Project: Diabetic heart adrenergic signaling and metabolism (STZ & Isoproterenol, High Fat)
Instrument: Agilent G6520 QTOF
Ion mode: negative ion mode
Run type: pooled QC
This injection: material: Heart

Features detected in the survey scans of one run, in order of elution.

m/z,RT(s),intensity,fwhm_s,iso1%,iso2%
263.101,118,1.4e3,14,-,-
565.280,118,1.3e3,10,-,-
591.297,118,1.3e3,19,-,-
509.316,118,1.2e3,13,-,-
326.291,118,1.2e3,19,-,-
180.009,118,1.1e3,17,-,-
728.971,118,8.7e2,16,-,-
539.324,119,2.2e3,16,-,-
662.264,119,1.9e3,13,-,-
495.299,119,1.7e3,19,-,-
298.257,119,1.4e3,16,-,-
385.157,119,1.4e3,13,-,-
297.110,119,1.3e3,12,-,-
331.250,120,3.2e3,18,-,-
311.221,120,2.6e3,17,-,-
581.936,120,2.6e3,19,-,-
285.212,120,2.4e3,19,-,-
419.264,120,1.9e3,11,-,-
310.260,120,1.6e3,11,-,-
402.279,120,1.2e3,10,-,-
322.261,120,1.2e3,17,-,-
60.989,120,1.1e3,23,-,-
501.264,120,1.0e3,8,-,-
638.249,120,9.9e2,9,-,-
324.273,120,9.5e2,15,-,-
420.264,120,9.3e2,12,-,-
952.536,120,9.2e2,15,-,-
727.967,121,4.0e3,18,-,-
495.210,121,2.8e3,18,-,-
305.234,121,2.7e3,17,-,-
277.202,121,2.7e3,18,-,-
168.057,121,2.5e3,23,-,-
455.202,121,1.9e3,20,-,-
711.282,121,1.9e3,14,48,-
535.213,121,1.3e3,8,-,-
573.295,121,1.2e3,6,-,-
170.019,121,1.2e3,16,-,-
455.292,121,1.1e3,13,-,-
636.242,121,1.1e3,9,-,-
241.181,121,1.0e3,11,-,-
478.286,121,9.2e2,13,-,-
693.947,121,9.1e2,35,-,-
303.219,122,4.5e3,19,25,-
574.293,122,2.5e3,19,-,-
287.147,122,2.3e3,23,-,-
277.050,122,2.3e3,11,-,-
193.061,122,2.3e3,20,-,-
279.109,122,2.1e3,16,-,-
123.003,122,2.1e3,19,-,-
239.225,122,2.0e3,11,-,-
667.293,122,1.9e3,15,47,-
85.024,122,1.7e3,15,-,-
514.212,122,1.6e3,19,-,-
539.208,122,1.5e3,8,-,-
211.073,122,1.4e3,10,-,-
289.126,122,1.4e3,19,-,-
115.034,122,1.3e3,16,-,-
612.272,122,1.1e3,10,-,-
251.188,122,1.1e3,15,-,-
403.270,122,1.1e3,6,-,-
253.077,122,1.1e3,9,-,-
516.256,122,9.2e2,8,-,-
511.301,122,9.1e2,6,-,-
357.914,122,8.5e2,14,-,-
328.221,123,3.1e3,17,-,-
600.294,123,2.0e3,8,-,-
489.215,123,1.6e3,14,-,-
590.272,123,1.3e3,21,-,-
285.089,123,1.3e3,19,-,-
149.052,123,1.2e3,17,-,-
338.318,123,1.1e3,6,-,-
545.263,123,1.0e3,9,-,-
616.279,123,8.6e2,14,-,-
134.040,124,2.0e3,15,-,-
663.270,124,9.8e2,10,-,-
597.271,124,8.6e2,7,-,-
997.982,125,1.3e3,19,-,-
491.205,125,1.3e3,5,-,-
588.256,125,1.2e3,9,-,-
429.189,125,1.0e3,5,-,-
1169.596,125,9.1e2,15,73,-
253.204,126,3.8e3,18,-,-
345.267,126,1.4e3,17,-,-
421.276,126,9.0e2,7,-,-
793.281,126,9.0e2,13,-,-
311.280,127,2.9e3,9,-,-
660.239,127,2.8e3,18,34,-
227.189,127,2.7e3,20,-,-
599.209,127,2.5e3,16,48,-
285.085,127,2.3e3,24,-,-
662.253,127,2.2e3,13,-,-
343.302,127,1.4e3,15,-,-
405.276,127,1.2e3,26,-,-
366.320,127,1.1e3,10,-,-
166.032,127,9.8e2,16,-,-
551.313,128,4.6e3,13,-,-
402.305,128,2.9e3,4,-,-
371.051,128,2.8e3,14,35,-
144.037,128,2.8e3,23,-,-
149.001,128,1.9e3,19,-,-
